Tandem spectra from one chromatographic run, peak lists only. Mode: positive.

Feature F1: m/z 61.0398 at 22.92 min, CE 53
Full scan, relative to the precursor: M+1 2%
61.040 = 999
61.085 = 15

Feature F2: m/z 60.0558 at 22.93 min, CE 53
60.045 = 247
60.056 = 999
60.081 = 259

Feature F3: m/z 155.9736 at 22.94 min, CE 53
62.585 = 608
65.618 = 745
66.183 = 662
72.515 = 750
72.937 = 999
73.740 = 615
76.610 = 621
93.393 = 728
132.084 = 714
140.539 = 738

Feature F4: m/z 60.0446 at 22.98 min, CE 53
52.989 = 24
60.045 = 999

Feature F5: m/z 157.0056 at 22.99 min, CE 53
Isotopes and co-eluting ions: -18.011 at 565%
50.915 = 287
70.065 = 999
72.937 = 662
116.071 = 575

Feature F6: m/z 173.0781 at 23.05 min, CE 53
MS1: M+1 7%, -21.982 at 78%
53.176 = 412
55.881 = 390
56.165 = 411
56.195 = 434
62.037 = 431
68.416 = 464
86.097 = 999

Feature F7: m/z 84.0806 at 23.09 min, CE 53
56.050 = 640
84.081 = 999

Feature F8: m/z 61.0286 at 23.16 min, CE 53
61.040 = 999
61.085 = 14

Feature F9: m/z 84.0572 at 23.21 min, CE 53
56.050 = 999
80.998 = 205

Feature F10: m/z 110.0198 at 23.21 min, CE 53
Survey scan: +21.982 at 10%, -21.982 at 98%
60.002 = 823
72.987 = 715
82.065 = 999
90.035 = 747
90.042 = 769

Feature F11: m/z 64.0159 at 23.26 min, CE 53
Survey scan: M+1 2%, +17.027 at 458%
51.904 = 802
52.748 = 860
61.615 = 999

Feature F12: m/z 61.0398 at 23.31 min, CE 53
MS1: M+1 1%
57.331 = 11
61.040 = 999

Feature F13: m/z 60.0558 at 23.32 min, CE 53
60.045 = 234
60.056 = 999
60.081 = 263

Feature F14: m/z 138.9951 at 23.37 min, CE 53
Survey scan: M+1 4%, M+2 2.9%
57.681 = 613
59.796 = 631
65.432 = 621
86.388 = 758
91.953 = 999
98.985 = 826
109.651 = 911
110.892 = 810
124.611 = 968

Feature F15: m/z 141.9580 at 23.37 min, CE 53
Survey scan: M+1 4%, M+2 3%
50.912 = 610
55.094 = 710
77.744 = 817
80.784 = 821
101.080 = 999
105.390 = 873
109.159 = 841

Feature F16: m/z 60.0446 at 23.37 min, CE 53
60.045 = 226
60.056 = 999
60.081 = 270

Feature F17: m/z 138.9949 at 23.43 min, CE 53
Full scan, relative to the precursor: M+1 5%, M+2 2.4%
50.006 = 520
56.943 = 999
75.035 = 510
79.050 = 523
91.952 = 625
132.134 = 558

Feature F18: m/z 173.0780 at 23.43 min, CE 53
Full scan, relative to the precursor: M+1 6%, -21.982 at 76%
50.066 = 458
86.096 = 977
91.951 = 550
162.125 = 580
173.079 = 999

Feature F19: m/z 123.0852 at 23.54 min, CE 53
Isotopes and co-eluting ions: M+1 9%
80.050 = 930
96.045 = 999
97.078 = 348
98.943 = 352

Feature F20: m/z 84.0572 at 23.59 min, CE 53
56.050 = 999
66.948 = 202
77.017 = 192

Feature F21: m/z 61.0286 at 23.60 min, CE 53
61.040 = 999
61.085 = 19

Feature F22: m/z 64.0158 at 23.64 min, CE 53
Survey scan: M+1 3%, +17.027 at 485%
52.171 = 999

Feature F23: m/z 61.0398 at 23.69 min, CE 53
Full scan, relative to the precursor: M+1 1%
60.324 = 11
61.040 = 999
61.085 = 21

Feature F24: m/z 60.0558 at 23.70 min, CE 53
60.045 = 190
60.056 = 999
60.081 = 235

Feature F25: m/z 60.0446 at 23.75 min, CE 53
60.045 = 189
60.056 = 999
60.081 = 222

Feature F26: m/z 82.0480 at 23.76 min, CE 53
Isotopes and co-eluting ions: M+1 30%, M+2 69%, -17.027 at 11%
51.445 = 999

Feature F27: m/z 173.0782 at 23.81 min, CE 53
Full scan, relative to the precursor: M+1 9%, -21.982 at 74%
80.941 = 369
86.097 = 419
91.950 = 445
173.080 = 999

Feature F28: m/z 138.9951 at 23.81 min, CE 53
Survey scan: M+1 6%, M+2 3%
50.334 = 797
55.382 = 799
69.634 = 936
71.251 = 770
72.425 = 874
77.111 = 999
83.484 = 903
84.529 = 874
92.110 = 896

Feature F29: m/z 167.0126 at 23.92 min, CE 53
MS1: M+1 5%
55.985 = 356
56.965 = 355
84.960 = 395
90.042 = 541
126.019 = 999

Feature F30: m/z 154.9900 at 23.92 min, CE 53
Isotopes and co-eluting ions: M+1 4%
72.937 = 999
111.092 = 580
114.092 = 639

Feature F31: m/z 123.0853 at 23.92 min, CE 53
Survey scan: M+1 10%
53.042 = 329
80.050 = 786
96.045 = 999
97.078 = 363

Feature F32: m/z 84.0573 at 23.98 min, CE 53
52.483 = 223
56.050 = 999
73.754 = 242
80.342 = 253
80.562 = 236

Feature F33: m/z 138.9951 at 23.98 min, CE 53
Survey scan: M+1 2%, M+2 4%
50.224 = 779
54.056 = 618
62.291 = 754
63.205 = 763
91.952 = 999
104.716 = 790

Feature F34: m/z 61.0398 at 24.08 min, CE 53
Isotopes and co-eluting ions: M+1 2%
50.912 = 7
61.040 = 999

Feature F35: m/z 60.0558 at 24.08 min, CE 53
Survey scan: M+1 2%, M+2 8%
60.045 = 201
60.056 = 999
60.081 = 238

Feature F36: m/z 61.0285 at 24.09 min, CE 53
61.040 = 999
61.084 = 19

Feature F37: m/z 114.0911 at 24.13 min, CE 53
86.061 = 107
114.092 = 999

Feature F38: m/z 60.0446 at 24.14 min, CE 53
60.045 = 185
60.056 = 999
60.081 = 228

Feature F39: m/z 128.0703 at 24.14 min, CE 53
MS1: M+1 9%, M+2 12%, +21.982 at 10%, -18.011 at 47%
55.055 = 645
58.029 = 455
67.042 = 260
82.065 = 841
100.097 = 270
119.869 = 269
128.071 = 999

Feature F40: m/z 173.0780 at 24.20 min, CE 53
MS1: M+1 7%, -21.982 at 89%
51.841 = 611
63.126 = 633
67.210 = 575
86.097 = 898
104.609 = 677
173.079 = 999

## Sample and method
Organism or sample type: Rattus norvegicus
Mass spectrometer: Thermo Q Exactive Orbitrap
Treatment: fluoxetine
Dose: 15 mg/kg/day
Material: serum
Health: control (group housed)
Time: 3 weeks treatment
Run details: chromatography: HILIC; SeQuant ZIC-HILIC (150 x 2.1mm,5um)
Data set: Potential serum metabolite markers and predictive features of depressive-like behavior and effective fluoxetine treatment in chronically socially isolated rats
